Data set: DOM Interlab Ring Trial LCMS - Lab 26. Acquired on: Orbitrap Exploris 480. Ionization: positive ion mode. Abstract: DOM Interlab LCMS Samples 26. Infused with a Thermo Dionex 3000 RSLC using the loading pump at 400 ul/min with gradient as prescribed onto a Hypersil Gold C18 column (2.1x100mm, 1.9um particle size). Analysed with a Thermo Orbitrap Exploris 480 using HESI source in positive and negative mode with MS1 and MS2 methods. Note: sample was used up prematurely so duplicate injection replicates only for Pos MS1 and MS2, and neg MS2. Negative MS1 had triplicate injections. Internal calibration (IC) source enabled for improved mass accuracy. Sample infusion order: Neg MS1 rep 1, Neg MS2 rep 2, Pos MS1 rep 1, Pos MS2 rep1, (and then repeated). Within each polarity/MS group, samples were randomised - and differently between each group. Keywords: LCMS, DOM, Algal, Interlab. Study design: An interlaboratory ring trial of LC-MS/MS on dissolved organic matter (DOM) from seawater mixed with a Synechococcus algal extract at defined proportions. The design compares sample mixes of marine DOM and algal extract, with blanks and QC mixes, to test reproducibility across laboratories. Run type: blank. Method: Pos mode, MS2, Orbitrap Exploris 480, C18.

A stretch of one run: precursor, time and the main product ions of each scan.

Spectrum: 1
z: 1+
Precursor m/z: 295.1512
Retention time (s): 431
(109.1012, 3)
(123.0417, 8)
(123.0805, 5)
(181.0841, 6)
(202.0777, 100)
(203.0850, 20)
(207.1004, 3)
(219.1742, 3)
(235.1319, 7)
(237.1099, 12)
(237.1465, 4)
(295.1517, 54)

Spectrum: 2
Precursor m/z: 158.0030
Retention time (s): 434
(78.9969, 3)
(97.0076, 13)
(106.9919, 34)
(125.0025, 100)
(130.0080, 6)
(148.0185, 19)
(158.0027, 13)

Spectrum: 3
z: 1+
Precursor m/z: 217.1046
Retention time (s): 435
(135.0807, 2)
(157.1010, 3)
(159.1169, 3)
(175.1121, 3)
(202.0777, 72)
(203.0840, 12)
(217.1048, 100)

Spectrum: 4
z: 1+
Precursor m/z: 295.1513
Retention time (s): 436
(123.0416, 8)
(123.0804, 4)
(137.0573, 4)
(181.0839, 4)
(202.0777, 100)
(203.0827, 18)
(237.1098, 14)
(295.1514, 56)

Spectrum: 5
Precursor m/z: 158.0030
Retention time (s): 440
(78.9970, 4)
(97.0075, 11)
(106.9919, 32)
(125.0025, 100)
(130.0080, 7)
(148.0184, 19)
(158.0027, 13)

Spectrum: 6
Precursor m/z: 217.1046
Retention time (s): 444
(159.1166, 3)
(202.0777, 84)
(203.0850, 15)
(217.1046, 100)

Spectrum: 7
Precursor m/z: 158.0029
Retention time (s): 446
(78.9970, 4)
(97.0075, 10)
(106.9919, 32)
(125.0025, 100)
(130.0078, 7)
(148.0185, 18)
(158.0029, 12)

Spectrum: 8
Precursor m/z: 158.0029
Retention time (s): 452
(78.9969, 3)
(97.0076, 10)
(106.9919, 35)
(125.0025, 100)
(130.0080, 8)
(148.0185, 18)
(158.0029, 12)

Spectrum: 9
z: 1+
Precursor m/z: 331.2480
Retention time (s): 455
(85.1012, 4)
(113.0962, 3)
(124.0360, 3)
(147.1171, 3)
(202.0777, 100)
(203.0821, 18)
(269.1327, 3)
(277.2169, 6)
(295.2262, 19)

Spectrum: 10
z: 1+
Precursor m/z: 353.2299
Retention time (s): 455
(123.0418, 8)
(123.0805, 6)
(153.0530, 4)
(202.0777, 100)
(203.0844, 18)
(353.2299, 41)

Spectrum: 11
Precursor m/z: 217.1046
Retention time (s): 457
(112.0007, 2)
(180.7991, 2)
(202.0777, 74)
(203.0833, 14)
(217.1048, 100)

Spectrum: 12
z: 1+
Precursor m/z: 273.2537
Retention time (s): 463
(87.8896, 3)
(123.0802, 3)
(175.1483, 4)
(193.1590, 3)
(202.0777, 100)
(203.0813, 19)
(228.1959, 9)

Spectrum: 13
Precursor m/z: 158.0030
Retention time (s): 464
(57.0698, 4)
(78.9970, 3)
(97.0075, 9)
(102.0913, 17)
(106.9919, 31)
(125.0025, 100)
(130.0078, 6)
(148.0185, 20)
(158.0029, 14)

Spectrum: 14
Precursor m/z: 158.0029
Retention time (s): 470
(78.9970, 4)
(97.0076, 10)
(102.0913, 15)
(106.9919, 33)
(125.0025, 100)
(130.0079, 7)
(148.0185, 19)
(158.0029, 13)

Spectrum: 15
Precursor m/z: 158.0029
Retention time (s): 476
(78.9969, 4)
(97.0076, 10)
(102.0912, 10)
(106.9919, 34)
(125.0025, 100)
(130.0079, 7)
(148.0186, 22)
(158.0029, 13)

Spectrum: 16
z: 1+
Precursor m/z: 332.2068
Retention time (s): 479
(113.0597, 5)
(169.0851, 4)
(202.0777, 100)
(203.0837, 16)

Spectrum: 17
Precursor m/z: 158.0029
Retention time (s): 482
(78.9969, 4)
(97.0076, 10)
(102.0912, 9)
(106.9919, 32)
(125.0025, 100)
(130.0080, 10)
(148.0185, 20)
(158.0029, 12)

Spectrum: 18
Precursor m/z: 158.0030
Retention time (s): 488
(78.9970, 4)
(97.0076, 10)
(102.0914, 7)
(106.9919, 31)
(125.0025, 100)
(130.0080, 7)
(148.0185, 20)
(158.0029, 12)

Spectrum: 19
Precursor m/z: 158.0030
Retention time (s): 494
(78.9969, 4)
(97.0075, 10)
(102.0913, 7)
(106.9919, 35)
(125.0025, 100)
(130.0080, 7)
(148.0185, 22)
(158.0027, 13)

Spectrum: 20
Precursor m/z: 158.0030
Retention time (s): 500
(78.9970, 4)
(97.0075, 10)
(102.0913, 9)
(106.9919, 33)
(125.0025, 100)
(130.0079, 7)
(148.0185, 21)
(158.0028, 12)

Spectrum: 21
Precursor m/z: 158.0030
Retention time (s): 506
(78.9971, 4)
(97.0076, 11)
(102.0912, 8)
(106.9919, 31)
(125.0025, 100)
(130.0080, 10)
(148.0186, 22)
(158.0028, 13)

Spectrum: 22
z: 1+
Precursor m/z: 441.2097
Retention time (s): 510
(97.0649, 4)
(121.0627, 5)
(123.0418, 22)
(137.0575, 9)
(137.0956, 4)
(181.0838, 4)
(181.8072, 3)
(197.0789, 4)
(202.0777, 100)
(203.0816, 19)
(237.1090, 3)
(251.1254, 6)
(311.1472, 6)
(395.4151, 4)
(441.2103, 16)

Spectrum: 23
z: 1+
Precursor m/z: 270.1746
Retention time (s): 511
(153.1370, 1)
(158.0495, 25)
(202.0777, 26)
(203.0838, 5)
(214.1120, 33)
(270.1746, 100)

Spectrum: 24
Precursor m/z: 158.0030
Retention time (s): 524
(78.9971, 3)
(97.0076, 12)
(102.0912, 11)
(106.9919, 30)
(125.0025, 100)
(130.0078, 9)
(148.0185, 22)
(158.0028, 15)

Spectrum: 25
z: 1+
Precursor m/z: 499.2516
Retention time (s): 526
(123.0417, 13)
(137.0572, 4)
(181.0837, 10)
(202.0777, 100)
(203.0813, 18)
(221.1142, 4)
(237.1093, 3)
(238.0823, 3)
(251.1250, 3)
(251.1620, 6)
(255.1200, 3)
(267.1548, 3)
(295.1513, 3)
(311.1473, 4)
(499.2508, 16)

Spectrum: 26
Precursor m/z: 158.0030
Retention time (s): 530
(78.9971, 3)
(97.0077, 12)
(102.0914, 10)
(106.9920, 35)
(125.0026, 100)
(130.0079, 9)
(148.0185, 25)
(158.0030, 14)

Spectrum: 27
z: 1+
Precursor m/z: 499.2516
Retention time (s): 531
(123.0416, 11)
(137.0576, 5)
(181.0835, 8)
(202.0777, 100)
(203.0815, 16)
(251.1620, 3)
(369.1878, 3)
(499.2485, 8)

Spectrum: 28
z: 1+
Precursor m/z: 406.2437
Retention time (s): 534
(123.0806, 6)
(126.8992, 4)
(159.0173, 4)
(161.1321, 4)
(202.0777, 100)
(203.0825, 14)

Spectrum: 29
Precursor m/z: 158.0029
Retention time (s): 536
(78.9971, 5)
(97.0077, 10)
(102.0913, 12)
(106.9919, 27)
(125.0025, 100)
(130.0081, 8)
(148.0185, 25)
(158.0029, 14)

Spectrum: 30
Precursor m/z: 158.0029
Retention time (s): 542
(78.9970, 4)
(97.0075, 12)
(102.0913, 15)
(106.9919, 34)
(120.0237, 3)
(125.0025, 100)
(130.0079, 10)
(148.0185, 30)
(158.0027, 15)
